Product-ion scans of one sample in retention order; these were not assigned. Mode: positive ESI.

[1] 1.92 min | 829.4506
[829.440]=100
[685.001]=3
[187.097]=2
[163.042]=2

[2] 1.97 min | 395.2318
[272.126]=100
[273.132]=18
[198.091]=12
[212.098]=9
[257.099]=8
[339.208]=8
[197.080]=7
[196.057]=6
[319.195]=6
[150.049]=5
[150.089]=5
[193.063]=5
[376.154]=5
[158.054]=5
[196.108]=5

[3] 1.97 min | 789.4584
[786.420]=100
[284.114]=72
[659.974]=68

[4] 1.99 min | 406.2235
[339.220]=100
[321.208]=39
[163.032]=34
[337.205]=33
[406.218]=32
[155.067]=31
[258.153]=31
[244.100]=28
[136.076]=26
[357.223]=25
[187.091]=23
[404.130]=22
[301.816]=22
[261.058]=21
[207.050]=21

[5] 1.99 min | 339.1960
[164.071]=100
[136.074]=55
[165.073]=16
[137.079]=13
[182.083]=9

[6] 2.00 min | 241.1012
[181.076]=100
[199.086]=93
[154.063]=32
[200.090]=20
[182.078]=12
[180.065]=6
[199.036]=4
[155.061]=4
[103.054]=3

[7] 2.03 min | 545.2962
[393.207]=100
[542.279]=91
[277.098]=91
[542.771]=89
[133.084]=88
[251.082]=88
[261.134]=83
[111.038]=75
[207.066]=71
[494.002]=70
[437.233]=65
[155.066]=63
[129.056]=63
[243.116]=58
[87.041]=58
[417.216]=57
[89.060]=56
[217.103]=56
[181.035]=55
[101.044]=53
[343.003]=52
[86.100]=50
[236.119]=50
[121.062]=49
[88.048]=49
[231.066]=48
[305.161]=48
[136.074]=47

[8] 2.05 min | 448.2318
[448.227]=100
[435.213]=28
[305.156]=25
[446.341]=22
[391.191]=21
[166.085]=19
[231.059]=18
[346.182]=18
[207.054]=17
[349.195]=17
[375.202]=16
[445.219]=16
[304.116]=16
[357.026]=16
[393.216]=15
[347.168]=15
[221.062]=15
[190.086]=15
[445.722]=14
[263.083]=14
[318.112]=13

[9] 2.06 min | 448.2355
[430.325]=100
[120.080]=93
[331.174]=88
[430.239]=87
[206.090]=81
[99.048]=73
[400.233]=71
[264.926]=70
[446.201]=68
[123.076]=68
[350.182]=68
[446.330]=66
[147.114]=66
[321.201]=65
[123.040]=64
[349.188]=61
[419.234]=61
[274.131]=59
[435.230]=58
[182.110]=57
[342.089]=56
[100.047]=55
[242.159]=55
[137.058]=54
[393.190]=53
[193.042]=52
[329.066]=52

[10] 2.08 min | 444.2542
[301.154]=100
[150.053]=35
[152.070]=28
[168.103]=27
[302.146]=24
[293.183]=23
[241.133]=22
[283.141]=22
[227.116]=15
[299.136]=15
[300.142]=14
[229.134]=12
[166.082]=11
[317.154]=11
[126.090]=10
[154.086]=10
[228.124]=9
[259.144]=8
[136.077]=8
[134.059]=7
[180.094]=7
[249.121]=7
[242.125]=7
[253.145]=7
[384.198]=6
[173.079]=6
[151.059]=6
[111.040]=6

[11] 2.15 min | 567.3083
[564.300]=100
[349.190]=51
[393.216]=48
[564.790]=47
[261.135]=39
[565.290]=35
[305.165]=34
[217.109]=33
[287.059]=25
[111.043]=24
[457.207]=24
[536.252]=24
[133.086]=22
[536.791]=21
[437.249]=21
[438.245]=21
[145.018]=20
[161.135]=19
[521.247]=19
[565.802]=18
[365.147]=18
[143.087]=17
[168.135]=17
[207.056]=16
[174.076]=15
[268.089]=15
[295.101]=15
[525.275]=15

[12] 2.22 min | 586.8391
[558.019]=100
[133.086]=46
[349.185]=43
[177.113]=26
[155.074]=23
[261.131]=23
[217.101]=22
[437.239]=20
[89.058]=20
[459.224]=20
[111.044]=20
[455.989]=19
[475.991]=18
[559.034]=18
[568.272]=17
[565.281]=16
[393.971]=16
[137.061]=16
[243.122]=15
[564.302]=15
[567.297]=14
[568.306]=13
[393.213]=13
[221.146]=13
[166.084]=13
[166.066]=12
[365.146]=12
[241.129]=12

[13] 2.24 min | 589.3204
[589.314]=100
[133.083]=20
[586.802]=19
[586.306]=16
[89.060]=16
[437.225]=9
[558.014]=9
[565.305]=8
[587.294]=8
[438.247]=7
[349.173]=7
[459.224]=7
[479.250]=6
[111.041]=6
[217.112]=6
[180.099]=6
[157.133]=5
[254.045]=5
[547.288]=5
[305.175]=5
[587.799]=5
[110.068]=5
[419.228]=5
[360.106]=5
[90.065]=5
[243.122]=5
[195.120]=5
[503.250]=4

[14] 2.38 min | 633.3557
[344.173]=100
[343.164]=70
[243.122]=27
[630.830]=27
[630.340]=26
[349.193]=26
[305.158]=24
[133.082]=23
[512.234]=21
[393.207]=20
[331.172]=20
[631.348]=19
[195.117]=18
[419.227]=18
[131.069]=17
[261.133]=16
[622.019]=14
[481.258]=14
[111.047]=14
[137.060]=14
[332.178]=14
[251.088]=14
[95.048]=13
[139.045]=13
[217.101]=13
[281.076]=13
[199.094]=12
[389.092]=12

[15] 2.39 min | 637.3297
[344.174]=100
[343.166]=33
[637.322]=26
[345.175]=19
[469.258]=17
[512.236]=9
[470.261]=5
[513.250]=4
[602.029]=3

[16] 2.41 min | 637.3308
[344.173]=100
[343.164]=35
[345.176]=21
[469.257]=18
[512.236]=13
[470.261]=4
[513.242]=3

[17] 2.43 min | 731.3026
[294.111]=100
[311.139]=56
[188.070]=49
[400.155]=27
[295.120]=20
[401.166]=20
[130.063]=17
[107.049]=14
[417.183]=13
[622.028]=10
[205.094]=8
[110.069]=7
[355.165]=6
[337.113]=5
[358.071]=5
[313.144]=5
[603.039]=5
[190.077]=5
[728.319]=5
[248.106]=5
[187.143]=4
[312.147]=4

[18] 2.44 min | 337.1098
[257.130]=100
[243.114]=77
[285.125]=63
[229.132]=27
[215.116]=26
[258.130]=20
[244.112]=12
[200.098]=11
[229.094]=11
[228.096]=10
[240.104]=10
[214.114]=9
[242.101]=9
[210.119]=8
[199.091]=8
[257.084]=8
[212.106]=8
[202.110]=7
[313.209]=7
[286.127]=7
[198.090]=7
[230.128]=7
[173.068]=6
[258.100]=6
[176.039]=6
[231.098]=6
[151.098]=6
[207.049]=6

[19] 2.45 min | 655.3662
[133.086]=100
[652.848]=98
[393.213]=54
[337.106]=47
[133.061]=42
[652.336]=40
[177.111]=39
[653.344]=39
[349.190]=37
[137.055]=37
[155.070]=34
[243.120]=32
[111.041]=31
[481.272]=31
[338.104]=30
[217.105]=27
[261.132]=27
[437.235]=25
[127.037]=24
[89.059]=24
[173.083]=23
[299.099]=23
[151.098]=23
[277.096]=22
[153.059]=20
[265.165]=19
[177.061]=18
[503.245]=18

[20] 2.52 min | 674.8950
[393.210]=100
[133.086]=90
[481.261]=75
[437.238]=68
[349.183]=64
[261.132]=56
[217.107]=51
[305.156]=50
[137.059]=40
[622.023]=39
[525.288]=38
[89.061]=33
[479.253]=33
[205.086]=31
[408.143]=31
[99.041]=31
[147.046]=30
[134.087]=29
[177.111]=29
[215.094]=25
[111.041]=24
[199.093]=24
[565.284]=23
[260.115]=23
[175.078]=21
[449.317]=21
[206.111]=20
[671.425]=20

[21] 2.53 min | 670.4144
[205.087]=100
[333.220]=28
[187.071]=27
[622.031]=26
[262.142]=20
[147.042]=19
[537.300]=17
[206.088]=15
[602.026]=12
[349.186]=10
[133.082]=10
[653.403]=9
[323.030]=9
[437.230]=9
[538.295]=9
[467.243]=8
[448.310]=8
[89.063]=8
[263.151]=8
[188.174]=7
[287.005]=7
[393.208]=7
[271.062]=7
[668.278]=7
[155.066]=7
[113.963]=7
[243.118]=6
[623.023]=6

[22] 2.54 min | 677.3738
[677.368]=100
[133.083]=12
[525.284]=12
[674.855]=10
[674.351]=9
[481.264]=9
[437.233]=9
[261.137]=6
[305.157]=6
[393.211]=5
[349.183]=5
[675.377]=4
[229.049]=4
[177.111]=4
[338.126]=3
[243.126]=3
[239.158]=3
[87.040]=3
[161.056]=3
[591.293]=3
[523.175]=3
[379.147]=3
[199.095]=3
[501.084]=3
[569.318]=3
[321.126]=2
[188.105]=2
[350.195]=2

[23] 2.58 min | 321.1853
[150.090]=100
[136.075]=90
[108.079]=84
[168.101]=49
[178.086]=36
[126.091]=26
[151.094]=15
[196.096]=14
[233.165]=12
[134.095]=11
[179.088]=8
[137.077]=7
[122.096]=7
[261.161]=7
[275.175]=6
[169.104]=6
[109.084]=5
[303.172]=4
[262.170]=3
[194.117]=3
[127.093]=3
[197.098]=3

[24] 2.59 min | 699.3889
[696.867]=100
[133.084]=97
[696.371]=81
[393.209]=59
[697.384]=52
[437.233]=45
[349.180]=39
[481.263]=37
[569.322]=37
[525.296]=36
[305.162]=35
[177.110]=31
[331.168]=30
[261.131]=27
[175.096]=27
[347.161]=26
[217.107]=25
[180.102]=24
[388.146]=23
[697.294]=22
[393.119]=21
[155.050]=21
[187.099]=21
[134.067]=19
[200.094]=19
[591.290]=19
[482.254]=18
[332.181]=17

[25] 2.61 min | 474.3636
[474.359]=100
[128.068]=26
[346.181]=18
[100.074]=12
[472.173]=8
[281.226]=7
[472.268]=7
[456.353]=7
[129.065]=7
[471.267]=7
[293.072]=6
[393.218]=6
[180.097]=5
[217.108]=5
[345.180]=5
[147.112]=5
[277.088]=5
[471.198]=5
[472.235]=5
[183.067]=5
[370.100]=4
[199.093]=4
[388.026]=4
[457.361]=4
[194.087]=4
[251.087]=4
[291.076]=4
[302.183]=4

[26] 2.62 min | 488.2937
[196.108]=100
[178.096]=26
[474.358]=24
[488.287]=9
[197.110]=8
[184.107]=5
[180.104]=4
[110.068]=3

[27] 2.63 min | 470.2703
[345.180]=100
[470.265]=33
[346.186]=25
[180.101]=9
[166.084]=7
[344.173]=6
[367.152]=5
[167.074]=5
[272.158]=4
[108.049]=4
[285.166]=3
[303.174]=3
[225.102]=3
[271.153]=3

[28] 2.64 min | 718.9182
[133.085]=100
[349.182]=55
[437.234]=46
[569.313]=32
[331.172]=27
[393.216]=26
[481.261]=26
[525.301]=24
[261.129]=21
[155.069]=19
[89.059]=18
[173.079]=17
[177.113]=17
[287.147]=16
[205.101]=15
[201.109]=15
[178.113]=14
[239.153]=14
[234.112]=14
[717.291]=14
[180.099]=13
[130.062]=13
[526.284]=13
[503.235]=13
[200.098]=13
[420.176]=13
[192.071]=12
[217.098]=12

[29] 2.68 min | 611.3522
[468.250]=100
[344.173]=56
[593.334]=46
[469.253]=35
[343.165]=27
[301.153]=21
[594.341]=14
[345.174]=14
[470.255]=12
[329.151]=7
[194.079]=7
[180.099]=7
[595.339]=5
[289.157]=5
[467.236]=4
[486.260]=4
[168.101]=4

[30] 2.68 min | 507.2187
[158.095]=100
[214.086]=63
[165.054]=55
[188.069]=30
[285.109]=28
[231.107]=28
[133.065]=23
[154.066]=16
[107.049]=13
[168.083]=13
[303.130]=13
[144.078]=13
[286.117]=12
[159.099]=11
[185.106]=10
[294.148]=9
[166.061]=9
[145.080]=8
[197.083]=8
[207.052]=8
[130.065]=8
[167.051]=7
[372.074]=7
[247.051]=7
[142.065]=7
[202.060]=7
[375.209]=7
[121.064]=7

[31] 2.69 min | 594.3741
[533.184]=100
[469.279]=52
[534.184]=52
[535.188]=27
[344.196]=26
[470.285]=18
[345.200]=13
[177.100]=11
[411.115]=10
[489.146]=9
[487.135]=9
[180.102]=8
[303.172]=7
[592.305]=7
[167.031]=7
[404.132]=6
[120.082]=6
[233.098]=6
[205.050]=6
[198.123]=6
[256.128]=6
[316.117]=6
[469.177]=6
[379.122]=6
[151.036]=5

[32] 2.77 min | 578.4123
[578.407]=100
[255.210]=19
[560.394]=11
[561.399]=5
[161.133]=5
[435.275]=4
[256.215]=3
[562.398]=2
[114.088]=2
[216.098]=2
[173.129]=2
[227.180]=2
[107.083]=2
[145.046]=1
[127.040]=1
[115.087]=1
[284.189]=1
[126.090]=1
[148.125]=1
[273.220]=1
[95.082]=1
[162.130]=1
[311.137]=1
[144.139]=1
[121.101]=1
[260.075]=1
[123.049]=1
[436.275]=1

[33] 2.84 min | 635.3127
[510.223]=100
[511.230]=37
[343.129]=33
[635.306]=24
[512.226]=8
[510.147]=5
[576.388]=5
[345.132]=5
[155.066]=5
[344.130]=4
[341.103]=4
[136.079]=4
[234.116]=4
[406.182]=4
[359.116]=4
[621.214]=4
[244.135]=4
[119.049]=3
[333.126]=3
[216.146]=3
[260.095]=3
[443.474]=3
[285.107]=3
[450.201]=3
[199.076]=3
[180.109]=3
[342.147]=3

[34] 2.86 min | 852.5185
[852.508]=100
[852.337]=1
[852.253]=1

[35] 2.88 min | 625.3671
[622.029]=100
[623.032]=31
[540.007]=16
[468.250]=11
[593.333]=6
[477.991]=6
[558.017]=5
[344.173]=5
[469.253]=4
[393.971]=4
[541.010]=4
[455.987]=3
[475.996]=3

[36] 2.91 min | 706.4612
[706.453]=100
[180.100]=4
[644.018]=4
[602.015]=3
[260.124]=3
[98.095]=3
[365.125]=3
[305.152]=3
[385.207]=2
[120.080]=2
[425.197]=2
[133.085]=2
[355.232]=2
[207.097]=2
[479.103]=2
[280.097]=2
[485.749]=2
[173.138]=2
[123.044]=2
[219.112]=2

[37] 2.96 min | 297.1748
[285.158]=100
[166.086]=52
[211.122]=44
[225.138]=39
[212.130]=34
[213.138]=33
[180.101]=30
[272.152]=27
[271.144]=24
[286.161]=23
[178.086]=23
[152.070]=22
[126.092]=21
[124.075]=19
[226.143]=16
[270.134]=15
[198.115]=15
[269.127]=13
[164.070]=13
[134.095]=10
[227.150]=10
[148.072]=10
[160.076]=9
[136.076]=8
[283.143]=8
[199.121]=8
[167.089]=7
[284.155]=7

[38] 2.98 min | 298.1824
[285.159]=100
[166.086]=65
[213.138]=44
[212.130]=43
[272.151]=34
[211.122]=33
[126.090]=31
[225.138]=31
[152.070]=30
[178.087]=29
[180.101]=25
[226.146]=24
[271.145]=23
[286.164]=19
[198.116]=17
[270.136]=15
[124.073]=14
[227.155]=14
[160.074]=10
[269.130]=10
[179.090]=10
[148.074]=9
[273.160]=9
[122.095]=8
[134.093]=8
[199.121]=8
[257.127]=8
[150.091]=8

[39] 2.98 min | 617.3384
[617.331]=100
[492.246]=89
[202.084]=62
[315.168]=43
[190.085]=34
[327.168]=34
[367.163]=27
[493.250]=26
[148.073]=17
[470.267]=17
[401.139]=14
[508.211]=11
[281.161]=11
[595.343]=11
[540.008]=9
[203.088]=9
[158.093]=8
[328.171]=7
[596.350]=7
[573.345]=6
[323.172]=6
[316.175]=6
[448.258]=5
[313.149]=5
[471.264]=5
[191.089]=5
[368.165]=5
[325.148]=5

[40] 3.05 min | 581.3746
[456.286]=100
[581.370]=59
[331.201]=48
[457.293]=19
[332.207]=12
[180.100]=10
[150.088]=8
[579.267]=7
[579.349]=6
[129.097]=6
[458.300]=4
[164.107]=4
[303.155]=3
[579.194]=3
[136.074]=3
[564.344]=3
[137.024]=3
[152.098]=3
[578.215]=3
[173.082]=3
[269.074]=3
[296.086]=3
[163.034]=3

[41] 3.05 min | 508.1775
[309.087]=100
[327.095]=34
[299.103]=31
[291.078]=22
[281.093]=20
[310.087]=13
[490.167]=11
[444.158]=11
[255.075]=8
[426.145]=7
[263.080]=7
[227.082]=6
[228.085]=6
[292.090]=6
[319.085]=5
[251.077]=5
[506.173]=5
[239.078]=5
[279.068]=5
[229.067]=5
[309.023]=5
[183.053]=5
[401.094]=4
[278.083]=4
[120.080]=4
[265.064]=4
[213.067]=4
[490.366]=4

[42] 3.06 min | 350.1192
[259.075]=100
[276.080]=66
[260.083]=37
[277.086]=34
[261.075]=26
[244.051]=23
[225.114]=22
[248.088]=18
[286.058]=17
[258.064]=17
[262.083]=16
[166.086]=15
[251.089]=13
[226.095]=13
[278.077]=13
[224.105]=12
[192.062]=10
[242.083]=10
[106.065]=9
[253.152]=9
[248.028]=9
[331.946]=8
[199.065]=8
[198.092]=8
[242.112]=8
[165.085]=8
[314.006]=8
[275.095]=8

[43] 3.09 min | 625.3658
[622.029]=100
[623.032]=31
[540.006]=14
[468.249]=10
[593.332]=6
[477.990]=5
[558.018]=4
[541.011]=4
[344.173]=4
[469.254]=3
[475.995]=3
[393.969]=3

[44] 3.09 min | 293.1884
[108.080]=100
[168.102]=80
[150.090]=32
[109.087]=11
[126.089]=9
[151.093]=9
[233.165]=9
[107.074]=6
[122.094]=5
[166.081]=5
[187.089]=5
[93.049]=5
[91.048]=4

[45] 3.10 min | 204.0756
[167.073]=100
[139.053]=25
[202.021]=25
[200.026]=24
[195.068]=24
[152.057]=18
[126.044]=15
[168.074]=14
[189.025]=14
[166.065]=14
[201.032]=13
[194.056]=13
[140.055]=11
[188.040]=10
[173.015]=9
[187.027]=9
[168.055]=9
[171.045]=9
[161.018]=9
[189.004]=8
[175.018]=8
[179.072]=8
[168.038]=8
[201.010]=7
[178.065]=7
[138.133]=7
[141.073]=6
[177.035]=6

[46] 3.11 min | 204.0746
[167.072]=100
[175.030]=43
[189.010]=40
[139.054]=39
[195.069]=33
[140.058]=29
[168.075]=26
[152.062]=24
[166.067]=24
[194.061]=22
[161.019]=20
[195.045]=19
[181.051]=18
[171.047]=18
[154.062]=18
[202.038]=17
[168.056]=17
[177.054]=15
[170.059]=14
[196.072]=14
[200.018]=13
[115.051]=13
[141.063]=13
[173.018]=13
[155.073]=13
[153.066]=12
[189.048]=11
[126.046]=11

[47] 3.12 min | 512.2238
[367.145]=100
[512.217]=57
[395.138]=24
[368.150]=24
[250.123]=15
[287.132]=12
[236.102]=10
[261.106]=8
[467.219]=7
[276.100]=6
[466.200]=6
[356.695]=5
[235.101]=5
[250.085]=5
[192.069]=5
[369.167]=5
[391.170]=5
[271.118]=5
[130.085]=4
[473.162]=4
[107.048]=4
[263.122]=4
[112.075]=4
[283.063]=4
[281.090]=4
[474.333]=4

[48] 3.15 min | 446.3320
[428.316]=100
[430.331]=71
[273.220]=29
[429.318]=28
[161.132]=23
[271.206]=21
[255.211]=13
[431.335]=13
[156.102]=6
[128.069]=6
[383.294]=6
[274.224]=4
[272.207]=4
[446.328]=4
[140.105]=3
[412.321]=3
[256.213]=3

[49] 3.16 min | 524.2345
[294.112]=100
[107.048]=45
[236.108]=44
[400.153]=37
[188.071]=33
[295.117]=23
[398.242]=14
[401.157]=12
[237.112]=12
[273.160]=11
[311.140]=7
[205.097]=6
[234.091]=5
[146.061]=5
[399.246]=5
[342.144]=5
[189.075]=4
[252.102]=4
[108.050]=4
[402.161]=3
[340.133]=3

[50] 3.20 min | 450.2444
[430.331]=100
[325.154]=52
[431.337]=39
[128.070]=15
[326.159]=11
[255.212]=7
[432.339]=7
[273.222]=5
[161.131]=3
[310.130]=3
[256.214]=3

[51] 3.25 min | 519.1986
[519.191]=100
[473.186]=31
[474.192]=18
[367.145]=12
[400.158]=6
[107.047]=4
[374.185]=4
[413.152]=4
[261.097]=4
[354.153]=4
[473.140]=4
[429.164]=3
[120.046]=3
[517.245]=2
[475.209]=2
[130.065]=2
[263.112]=2
[121.102]=2
[167.089]=2
[171.115]=2
[251.181]=2
[395.170]=2
[369.148]=2
[197.098]=2
[414.159]=2
[170.068]=2
[262.127]=2
[157.100]=2

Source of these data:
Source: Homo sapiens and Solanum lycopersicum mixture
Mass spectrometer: maXis
Serum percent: 0
Material: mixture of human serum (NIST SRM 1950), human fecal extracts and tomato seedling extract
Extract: 70/30 methanol/water, SPE Oasis HLB
Study: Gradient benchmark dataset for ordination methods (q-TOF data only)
